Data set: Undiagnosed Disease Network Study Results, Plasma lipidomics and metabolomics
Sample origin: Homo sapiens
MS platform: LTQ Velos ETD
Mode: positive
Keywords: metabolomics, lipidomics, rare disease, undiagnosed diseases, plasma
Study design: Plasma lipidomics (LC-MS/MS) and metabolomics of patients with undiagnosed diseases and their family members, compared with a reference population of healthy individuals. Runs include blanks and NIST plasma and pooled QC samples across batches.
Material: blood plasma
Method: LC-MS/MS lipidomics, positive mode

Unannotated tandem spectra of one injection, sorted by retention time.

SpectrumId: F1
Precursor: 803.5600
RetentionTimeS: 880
x: [184.0730, 219.1739, 220.1771, 185.0766]
int: [1000, 339, 249, 104]

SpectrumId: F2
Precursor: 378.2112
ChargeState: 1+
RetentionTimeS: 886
x: [360.2587, 361.2449, 99.0547, 115.0851, 97.0996, 113.0975, 123.1495, 157.0629, 141.0758, 359.3518]
int: [1000, 878, 634, 437, 433, 404, 393, 378, 273, 235]

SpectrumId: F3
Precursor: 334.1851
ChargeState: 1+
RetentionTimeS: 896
x: [317.1845, 316.1767, 101.1392, 171.1100, 115.1430, 169.1458, 157.1296, 149.1503, 299.2027, 99.1019]
int: [1000, 829, 331, 302, 279, 269, 243, 232, 199, 189]

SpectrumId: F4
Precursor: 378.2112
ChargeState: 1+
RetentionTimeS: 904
x: [360.2637, 361.2506, 99.0453, 157.1324, 248.1111, 123.0303, 115.0625, 112.9912, 359.2776, 137.0498]
int: [1000, 808, 426, 410, 350, 306, 286, 282, 248, 240]

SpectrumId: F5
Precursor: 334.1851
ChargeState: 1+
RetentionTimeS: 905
x: [317.1828, 316.2215, 115.0752, 169.0800, 113.0955, 171.1432, 97.0970, 215.2240, 157.1724, 99.0989]
int: [1000, 950, 321, 306, 302, 287, 284, 235, 224, 224]

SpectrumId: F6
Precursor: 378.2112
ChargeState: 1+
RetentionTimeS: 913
x: [361.2995, 360.3156, 99.0807, 115.0365, 157.0638, 248.2595, 123.1177, 113.1442, 111.0902, 318.3147]
int: [1000, 981, 654, 491, 381, 378, 329, 322, 321, 319]

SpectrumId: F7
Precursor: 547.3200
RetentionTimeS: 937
x: [529.5099, 530.3876, 528.5863, 417.3346, 487.4968, 489.4149, 346.1949, 345.1003, 459.4644, 503.3652]
int: [1000, 423, 343, 186, 150, 149, 143, 107, 102, 88]

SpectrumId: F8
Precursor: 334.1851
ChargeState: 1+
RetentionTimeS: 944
x: [317.1422, 316.1586, 97.0618, 101.0766, 109.0880, 115.1012, 215.1959, 149.0821, 99.0316, 171.0976]
int: [1000, 807, 416, 345, 293, 274, 257, 251, 235, 233]

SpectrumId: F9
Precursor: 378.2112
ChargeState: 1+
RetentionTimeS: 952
x: [360.2918, 361.2378, 99.0077, 343.2411, 115.1331, 113.1276, 318.2427, 123.1049, 248.2405, 110.9915]
int: [1000, 555, 381, 240, 225, 192, 190, 189, 183, 162]

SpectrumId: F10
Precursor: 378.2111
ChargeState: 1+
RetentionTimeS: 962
x: [360.2593, 361.2436, 99.0645, 97.1249, 141.1448, 115.1350, 248.1888, 157.0380, 349.3294, 123.1512]
int: [1000, 947, 638, 614, 454, 450, 429, 400, 344, 298]

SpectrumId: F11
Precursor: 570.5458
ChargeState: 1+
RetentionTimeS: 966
x: [272.3040, 225.1815, 496.5469, 328.3384, 135.1002, 271.3098, 553.4482, 137.1519, 149.1227, 123.0983]
int: [1000, 495, 139, 121, 85, 74, 57, 51, 46, 41]

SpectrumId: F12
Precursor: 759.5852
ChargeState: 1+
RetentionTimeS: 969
x: [184.0731, 123.0413, 185.0761, 281.0510, 149.0451, 181.0826, 299.0610, 137.0577, 195.0993, 359.0244]
int: [1000, 155, 93, 88, 82, 77, 76, 68, 67, 65]

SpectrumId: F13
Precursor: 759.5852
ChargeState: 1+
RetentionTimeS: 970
x: [741.5751, 699.5411, 629.4472, 504.1301, 635.5535, 281.1084, 700.6868, 701.4894, 184.1893, 503.1316]
int: [1000, 838, 747, 584, 500, 383, 381, 317, 307, 297]

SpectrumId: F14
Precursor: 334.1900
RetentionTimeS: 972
x: [317.2329, 316.2924, 101.0630, 171.1767, 97.1343, 149.0318, 169.1115, 157.1234, 115.0629, 123.0331]
int: [1000, 798, 342, 326, 275, 262, 261, 259, 228, 195]

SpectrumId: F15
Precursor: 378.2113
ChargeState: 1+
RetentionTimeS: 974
x: [360.4062, 361.2969, 99.0849, 115.1086, 318.2050, 157.1065, 123.0966, 359.2686, 95.1333, 141.1317]
int: [1000, 873, 679, 546, 414, 385, 311, 270, 264, 230]

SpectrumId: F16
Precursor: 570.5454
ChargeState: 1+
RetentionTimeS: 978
x: [553.4764, 272.3285, 225.2729, 552.4318, 311.3119, 254.2715, 371.2122, 496.5527, 535.3818, 215.1411]
int: [1000, 789, 365, 225, 176, 175, 108, 100, 80, 76]

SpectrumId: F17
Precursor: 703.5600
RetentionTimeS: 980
x: [184.0893, 185.0773, 685.6801, 186.0391, 684.6962]
int: [1000, 238, 117, 78, 78]

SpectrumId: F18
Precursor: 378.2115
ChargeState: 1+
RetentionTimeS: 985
x: [360.2940, 361.2531, 99.1243, 157.1553, 248.2397, 113.0691, 115.1430, 141.1288, 343.3109, 123.0904]
int: [1000, 932, 551, 505, 460, 421, 400, 304, 293, 242]

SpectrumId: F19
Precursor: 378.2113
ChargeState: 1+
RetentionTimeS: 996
x: [360.2883, 361.2509, 99.1147, 115.1551, 111.0731, 113.1298, 359.4226, 97.1244, 157.1460, 123.1161]
int: [1000, 602, 542, 517, 440, 432, 406, 402, 350, 295]

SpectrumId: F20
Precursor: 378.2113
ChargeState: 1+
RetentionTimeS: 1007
x: [360.3477, 99.0613, 361.2418, 113.0479, 115.1094, 248.1677, 157.1519, 318.1650, 101.1185, 359.3525]
int: [1000, 674, 653, 560, 430, 322, 286, 253, 248, 234]

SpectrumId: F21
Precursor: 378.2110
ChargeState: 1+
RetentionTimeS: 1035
x: [360.3175, 361.2299, 99.0861, 114.9394, 248.1680, 343.2096, 359.3398, 113.1259, 141.0625, 101.0484]
int: [1000, 796, 655, 435, 328, 302, 274, 272, 255, 247]

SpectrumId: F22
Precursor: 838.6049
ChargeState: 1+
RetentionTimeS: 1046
x: [780.6379, 778.6196, 653.6791, 779.5182, 820.5869, 655.5743, 524.3431, 802.7466]
int: [1000, 138, 136, 68, 66, 60, 41, 41]

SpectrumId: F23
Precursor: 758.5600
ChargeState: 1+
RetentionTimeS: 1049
x: [184.0410, 185.0061, 186.0252]
int: [1000, 214, 41]

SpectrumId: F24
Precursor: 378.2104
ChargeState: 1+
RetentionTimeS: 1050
x: [360.2748, 361.2268, 99.0567, 248.2510, 113.0948, 318.0905, 157.1098, 115.0669, 123.0993, 97.1317]
int: [1000, 739, 694, 363, 353, 349, 315, 303, 258, 239]

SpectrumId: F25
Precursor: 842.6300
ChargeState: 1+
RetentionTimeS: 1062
x: [804.6786, 784.6600, 805.6937, 783.6541, 782.7073, 502.3939, 806.7099, 824.9523, 600.4348, 659.5187]
int: [1000, 371, 328, 181, 120, 115, 106, 93, 71, 64]

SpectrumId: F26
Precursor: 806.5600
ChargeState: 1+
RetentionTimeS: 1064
x: [746.6351, 747.5524, 184.1040, 622.6047, 745.8110, 623.6102]
int: [1000, 326, 180, 165, 121, 49]

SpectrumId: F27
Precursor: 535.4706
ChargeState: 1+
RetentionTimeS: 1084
x: [535.4777, 209.1791, 253.2497, 135.0806, 191.1770, 121.1505, 265.2874, 123.1407, 235.1946, 517.3696]
int: [1000, 183, 121, 44, 41, 32, 25, 23, 19, 16]

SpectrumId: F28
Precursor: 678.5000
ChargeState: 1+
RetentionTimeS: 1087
x: [537.4769, 184.0730, 536.4764, 535.4719, 210.1931, 311.2967, 209.1911, 109.1006]
int: [1000, 448, 147, 102, 53, 52, 47, 46]

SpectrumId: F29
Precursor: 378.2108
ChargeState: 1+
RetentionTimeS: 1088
x: [360.3589, 361.1992, 157.1261, 343.2508, 113.0908, 115.0603, 123.1022, 318.2796, 248.1634, 141.0619]
int: [1000, 886, 488, 358, 344, 299, 287, 280, 234, 223]

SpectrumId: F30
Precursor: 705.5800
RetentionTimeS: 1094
x: [184.0730, 185.0767, 186.0774]
int: [1000, 265, 102]

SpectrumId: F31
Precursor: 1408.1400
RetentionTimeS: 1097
x: [704.6354, 703.7402, 887.7052, 886.7819, 888.6394, 705.5855, 718.6499]
int: [1000, 860, 745, 548, 191, 175, 41]

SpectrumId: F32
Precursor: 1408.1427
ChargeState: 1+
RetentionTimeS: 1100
x: [889.7777, 706.6781, 703.7261, 704.7445, 705.7283, 888.8402, 890.7546, 887.8016, 707.6488, 886.8317]
int: [1000, 703, 620, 499, 396, 372, 270, 217, 164, 84]

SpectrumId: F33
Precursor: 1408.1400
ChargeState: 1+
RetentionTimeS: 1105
x: [703.7234, 704.6755, 887.7448, 886.8022, 705.6245, 888.7247, 886.1497, 717.7186]
int: [1000, 970, 860, 590, 159, 130, 54, 43]

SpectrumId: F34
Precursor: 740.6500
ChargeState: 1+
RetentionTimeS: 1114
x: [184.0285, 185.0679, 722.7260, 710.9235, 186.0675, 721.7726]
int: [1000, 233, 139, 108, 78, 41]

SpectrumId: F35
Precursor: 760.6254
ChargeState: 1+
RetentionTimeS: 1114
x: [577.5620, 701.5546, 184.0731, 146.9817, 760.6282]
int: [1000, 494, 116, 101, 42]

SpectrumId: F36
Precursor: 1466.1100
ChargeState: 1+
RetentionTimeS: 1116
x: [733.6499, 732.6531, 734.6298, 747.6654, 746.6580, 748.6587, 916.7327, 1407.1342]
int: [1000, 630, 500, 146, 99, 63, 57, 52]

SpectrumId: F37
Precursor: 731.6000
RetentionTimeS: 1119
x: [184.0565, 185.1114, 713.6099, 186.0764, 682.2764]
int: [1000, 356, 179, 142, 91]

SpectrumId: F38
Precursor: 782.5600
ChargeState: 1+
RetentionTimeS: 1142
x: [722.6461, 723.5872, 184.0514, 598.5830, 599.5430, 721.6780]
int: [1000, 798, 317, 176, 120, 86]

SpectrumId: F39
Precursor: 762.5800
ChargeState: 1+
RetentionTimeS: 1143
x: [184.0730, 186.0774, 185.0767, 187.0807]
int: [1000, 463, 423, 109]

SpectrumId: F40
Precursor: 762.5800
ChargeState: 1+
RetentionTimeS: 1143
x: [184.0993, 185.0707, 186.0664, 187.0478]
int: [1000, 441, 433, 94]

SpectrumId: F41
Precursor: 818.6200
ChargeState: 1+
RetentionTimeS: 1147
x: [184.0762, 760.7067, 780.7589, 759.8126, 781.7726, 635.5673]
int: [1000, 634, 589, 115, 107, 58]

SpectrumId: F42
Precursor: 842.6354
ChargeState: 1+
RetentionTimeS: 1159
x: [184.0729, 659.5008, 146.9814, 783.4990, 637.5161, 101.0909, 225.1254, 242.1156, 326.8498, 183.7919]
int: [1000, 784, 335, 135, 115, 57, 56, 56, 54, 51]

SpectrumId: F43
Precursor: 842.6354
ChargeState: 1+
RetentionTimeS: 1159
x: [783.5916, 784.6768, 659.6722, 184.0658]
int: [1000, 598, 134, 45]

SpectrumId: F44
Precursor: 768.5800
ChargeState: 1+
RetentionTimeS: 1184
x: [184.0511, 185.0385, 527.3492, 526.3450]
int: [1000, 166, 78, 46]

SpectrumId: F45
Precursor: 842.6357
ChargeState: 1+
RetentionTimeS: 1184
x: [784.7220, 783.5736, 183.9993, 782.6677, 810.7539, 806.6992, 701.4498, 818.8254, 790.5953, 693.8358]
int: [1000, 962, 224, 175, 95, 63, 61, 55, 48, 45]

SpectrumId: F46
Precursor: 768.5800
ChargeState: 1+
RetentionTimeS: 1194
x: [184.0626, 709.5623, 185.0492, 627.6025, 527.4324, 585.5737]
int: [1000, 202, 114, 63, 45, 40]

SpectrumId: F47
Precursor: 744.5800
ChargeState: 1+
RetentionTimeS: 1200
x: [184.0714, 185.0531, 503.3381]
int: [1000, 212, 63]

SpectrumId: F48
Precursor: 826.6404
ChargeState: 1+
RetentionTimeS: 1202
x: [184.0729, 279.1448, 104.1067, 270.7266, 320.1835, 240.9870, 498.2964, 460.0291, 95.8778, 643.7250]
int: [1000, 174, 83, 65, 63, 62, 59, 58, 58, 56]

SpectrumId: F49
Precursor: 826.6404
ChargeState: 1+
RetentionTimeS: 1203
x: [767.5888, 768.7451, 766.6776, 464.3956, 279.2474, 809.7870, 794.7321, 808.5208, 790.7396, 184.1318]
int: [1000, 344, 266, 231, 216, 130, 129, 101, 95, 94]

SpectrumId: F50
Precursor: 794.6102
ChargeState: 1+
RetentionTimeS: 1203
x: [735.5924, 184.0721, 611.5649, 734.9323]
int: [1000, 735, 180, 96]

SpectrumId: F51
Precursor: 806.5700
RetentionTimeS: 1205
x: [623.5004, 747.4897, 146.9817, 184.0732, 806.5659, 601.5182, 162.9555]
int: [1000, 437, 382, 222, 196, 191, 48]

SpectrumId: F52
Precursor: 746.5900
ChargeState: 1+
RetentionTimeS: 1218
x: [184.0547, 703.5583, 185.0730, 605.5627, 623.5463, 186.0570, 386.2426]
int: [1000, 697, 212, 110, 61, 60, 55]

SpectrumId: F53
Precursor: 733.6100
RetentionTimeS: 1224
x: [184.0853, 185.0447, 715.7507, 186.0615]
int: [1000, 319, 177, 110]

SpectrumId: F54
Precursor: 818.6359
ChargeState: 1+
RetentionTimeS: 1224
x: [760.6985, 759.6190, 184.0490]
int: [1000, 413, 112]

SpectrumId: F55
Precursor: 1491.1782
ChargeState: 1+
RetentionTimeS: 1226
x: [943.6714, 760.6456, 731.6194, 774.6208]
int: [1000, 748, 496, 87]

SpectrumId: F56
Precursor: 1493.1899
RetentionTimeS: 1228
x: [944.7639, 761.6748, 760.6925, 945.7130, 943.7800, 732.6887, 731.6826, 762.6677, 733.6937, 775.6769]
int: [1000, 707, 564, 537, 455, 441, 385, 312, 217, 89]

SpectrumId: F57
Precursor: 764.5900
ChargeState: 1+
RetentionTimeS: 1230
x: [184.0730, 185.0766, 186.0773, 187.0806]
int: [1000, 416, 410, 98]

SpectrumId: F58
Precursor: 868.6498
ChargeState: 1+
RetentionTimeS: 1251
x: [810.7224, 809.7025, 808.7646, 504.4196, 502.4200]
int: [1000, 204, 159, 55, 44]

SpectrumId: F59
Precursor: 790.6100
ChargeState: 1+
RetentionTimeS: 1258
x: [184.0730, 185.0766, 186.0773, 187.0806]
int: [1000, 398, 386, 80]

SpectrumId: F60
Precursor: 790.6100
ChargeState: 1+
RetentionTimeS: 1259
x: [184.0199, 185.0835, 186.0693, 187.1125]
int: [1000, 401, 364, 65]

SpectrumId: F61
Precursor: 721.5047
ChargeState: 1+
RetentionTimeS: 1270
x: [184.0730, 185.0768, 280.2989]
int: [1000, 133, 114]

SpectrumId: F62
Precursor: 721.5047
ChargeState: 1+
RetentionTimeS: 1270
x: [184.0541, 597.6832, 596.7440, 280.3079, 185.1250, 580.8122, 448.2728, 575.6006, 547.5916, 703.7864]
int: [1000, 364, 141, 123, 77, 66, 63, 61, 57, 57]

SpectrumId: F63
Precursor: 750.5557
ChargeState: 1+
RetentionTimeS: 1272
x: [184.0591, 625.6007, 626.6313, 185.0760, 390.3184, 364.2542, 392.4103, 706.5677, 707.6486, 732.7478]
int: [1000, 855, 631, 216, 168, 130, 83, 80, 67, 62]

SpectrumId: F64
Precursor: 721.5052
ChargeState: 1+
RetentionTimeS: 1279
x: [184.0730, 185.0767, 186.0774]
int: [1000, 248, 149]

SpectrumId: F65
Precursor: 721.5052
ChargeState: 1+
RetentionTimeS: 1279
x: [184.0633, 185.0848, 186.1389, 481.8424]
int: [1000, 261, 121, 44]

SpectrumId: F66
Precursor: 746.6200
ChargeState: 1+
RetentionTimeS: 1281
x: [184.0406, 605.5859, 185.0288, 604.6677, 728.6512, 603.6236]
int: [1000, 538, 165, 88, 70, 52]

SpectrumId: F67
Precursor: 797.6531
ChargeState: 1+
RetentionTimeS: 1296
x: [184.0519, 737.5213, 779.6674, 738.5583, 185.0261]
int: [1000, 158, 155, 100, 64]

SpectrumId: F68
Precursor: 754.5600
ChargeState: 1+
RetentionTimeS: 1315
x: [393.2922, 392.2881, 394.2909, 736.6297, 362.2722, 363.2612, 361.2615, 735.6212]
int: [1000, 640, 518, 409, 253, 147, 140, 120]

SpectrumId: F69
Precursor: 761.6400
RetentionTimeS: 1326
x: [184.0534, 185.0643, 743.8013, 186.0940, 742.6998]
int: [1000, 263, 188, 97, 55]

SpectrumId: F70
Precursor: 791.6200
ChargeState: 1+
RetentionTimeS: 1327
x: [184.0730, 185.0766, 186.0773]
int: [1000, 280, 153]

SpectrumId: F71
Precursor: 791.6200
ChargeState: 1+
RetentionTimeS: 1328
x: [184.0788, 185.0503, 186.0546]
int: [1000, 257, 110]

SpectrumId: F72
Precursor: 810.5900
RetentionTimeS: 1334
x: [627.5306, 750.5677, 146.9816, 626.5749, 751.5224, 810.5955, 605.5496, 184.0731, 625.5718, 749.5629]
int: [1000, 893, 813, 793, 669, 427, 399, 357, 189, 109]

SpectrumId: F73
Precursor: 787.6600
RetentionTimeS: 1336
x: [184.1094, 185.0410, 769.8039, 768.8444, 186.0732]
int: [1000, 203, 156, 74, 68]

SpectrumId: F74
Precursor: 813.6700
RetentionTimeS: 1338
x: [184.0470, 185.0255, 794.8593, 795.7484, 186.0366]
int: [1000, 197, 143, 108, 46]

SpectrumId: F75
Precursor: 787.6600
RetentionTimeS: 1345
x: [184.0730, 185.0718, 769.8441, 768.7681]
int: [1000, 190, 105, 101]

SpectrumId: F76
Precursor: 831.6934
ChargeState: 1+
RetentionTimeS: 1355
x: [184.0600, 813.7947]
int: [1000, 96]

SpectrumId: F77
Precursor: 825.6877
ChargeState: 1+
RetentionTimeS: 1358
x: [184.0626, 766.6879, 765.7388, 807.8298, 185.0395, 796.5294]
int: [1000, 235, 155, 125, 73, 71]

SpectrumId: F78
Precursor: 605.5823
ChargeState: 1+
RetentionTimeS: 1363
x: [588.6718, 570.6558, 299.3057, 346.3812, 588.0416, 569.7602]
int: [1000, 769, 684, 562, 105, 50]

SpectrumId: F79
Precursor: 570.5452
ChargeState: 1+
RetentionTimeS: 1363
x: [272.3358, 225.2167, 299.2883, 328.3700, 496.5978, 135.1255, 149.1245, 137.1421, 553.4939, 123.1366]
int: [1000, 493, 445, 189, 99, 91, 78, 59, 56, 51]

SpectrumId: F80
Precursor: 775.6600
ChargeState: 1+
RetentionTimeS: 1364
x: [184.0623, 185.0229, 756.7126, 757.7193]
int: [1000, 190, 188, 73]

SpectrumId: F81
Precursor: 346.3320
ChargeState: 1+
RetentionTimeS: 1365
x: [272.3073, 254.2999, 121.0807, 135.1042, 271.3116, 149.1301, 97.1303, 95.1015, 328.3004, 163.1901]
int: [1000, 568, 212, 212, 137, 105, 98, 88, 56, 55]

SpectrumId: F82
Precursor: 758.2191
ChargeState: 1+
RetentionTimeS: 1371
x: [184.0729, 281.0503, 299.0611, 149.0446, 359.0276, 341.0171, 415.0358, 221.0839, 355.0693, 225.0425]
int: [1000, 574, 537, 420, 417, 391, 355, 304, 272, 203]

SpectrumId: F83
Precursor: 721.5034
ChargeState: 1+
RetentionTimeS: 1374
x: [184.0730, 283.2632, 284.2675, 95.0852, 513.5366, 411.2681, 301.0753, 674.8568, 259.0734, 255.0394]
int: [1000, 173, 97, 74, 70, 69, 61, 59, 56, 56]

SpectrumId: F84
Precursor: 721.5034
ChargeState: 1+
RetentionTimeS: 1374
x: [703.6302, 661.5168, 702.8410, 184.0397, 597.5850, 694.6625, 283.2858, 591.4215, 704.5761, 663.4844]
int: [1000, 724, 440, 367, 345, 327, 317, 283, 281, 248]

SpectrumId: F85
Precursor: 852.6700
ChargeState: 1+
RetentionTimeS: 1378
x: [184.0594, 792.6400, 185.0282, 793.6293]
int: [1000, 172, 164, 122]

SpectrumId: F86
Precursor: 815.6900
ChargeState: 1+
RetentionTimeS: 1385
x: [184.0729, 185.0767, 186.0773]
int: [1000, 206, 67]

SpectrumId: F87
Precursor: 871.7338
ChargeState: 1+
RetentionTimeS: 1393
x: [688.6496, 812.5790, 633.4981, 853.6038, 835.9403, 813.6876, 836.9083, 687.7654, 854.3408, 689.7767]
int: [1000, 664, 166, 140, 109, 100, 99, 82, 80, 49]

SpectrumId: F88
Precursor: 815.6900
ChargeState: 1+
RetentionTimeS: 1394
x: [184.0171, 185.0522, 797.7734, 186.0724]
int: [1000, 325, 311, 117]

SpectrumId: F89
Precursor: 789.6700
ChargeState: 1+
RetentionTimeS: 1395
x: [184.0942, 185.0283, 770.7714, 771.7607]
int: [1000, 174, 167, 79]

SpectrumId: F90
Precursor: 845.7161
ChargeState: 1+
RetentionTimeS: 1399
x: [836.5550, 816.3741, 837.3907, 827.7631, 630.8782, 786.8761, 530.0729, 184.1481, 531.0875, 631.7812]
int: [1000, 507, 477, 448, 407, 251, 244, 183, 177, 159]

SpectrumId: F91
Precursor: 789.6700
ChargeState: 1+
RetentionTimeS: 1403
x: [184.0655, 185.0851, 770.8023, 771.8088, 186.0844]
int: [1000, 195, 147, 91, 46]

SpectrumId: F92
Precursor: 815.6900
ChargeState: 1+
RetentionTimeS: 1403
x: [184.0814, 797.7635, 185.0663, 186.0366]
int: [1000, 273, 264, 82]

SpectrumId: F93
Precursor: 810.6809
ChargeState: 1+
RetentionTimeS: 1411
x: [184.0731, 627.5873, 628.5933, 751.5781, 752.5860, 146.9816, 626.5820, 185.0764]
int: [1000, 492, 292, 207, 166, 150, 89, 71]

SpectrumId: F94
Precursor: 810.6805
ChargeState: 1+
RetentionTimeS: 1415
x: [184.0730, 626.5825, 627.5876, 751.5800, 750.5757, 146.9816, 264.2681]
int: [1000, 541, 524, 178, 167, 161, 47]

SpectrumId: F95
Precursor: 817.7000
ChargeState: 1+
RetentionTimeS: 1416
x: [184.0829, 761.7131, 185.0773, 799.7949, 186.0622, 788.7706, 760.7681]
int: [1000, 447, 277, 148, 95, 49, 47]

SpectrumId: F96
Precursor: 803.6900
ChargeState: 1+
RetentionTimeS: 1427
x: [184.0646, 784.7355, 185.0323, 785.7267]
int: [1000, 187, 167, 70]

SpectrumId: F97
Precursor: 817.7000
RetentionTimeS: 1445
x: [184.0634, 693.7368, 799.8412, 185.0411, 671.7603, 186.0456, 692.7283, 798.9501, 757.7825]
int: [1000, 499, 360, 275, 229, 102, 62, 54, 53]

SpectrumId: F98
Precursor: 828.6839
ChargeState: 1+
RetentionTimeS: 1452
x: [184.0643, 798.4375, 799.4252, 768.7687, 769.7824, 810.8503]
int: [1000, 309, 291, 152, 62, 59]

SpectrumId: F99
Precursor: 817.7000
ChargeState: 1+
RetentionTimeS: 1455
x: [184.0798, 799.8261, 185.0861, 186.1019]
int: [1000, 274, 252, 84]

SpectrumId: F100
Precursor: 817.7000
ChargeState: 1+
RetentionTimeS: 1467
x: [184.0731, 185.0767, 186.0775]
int: [1000, 195, 65]
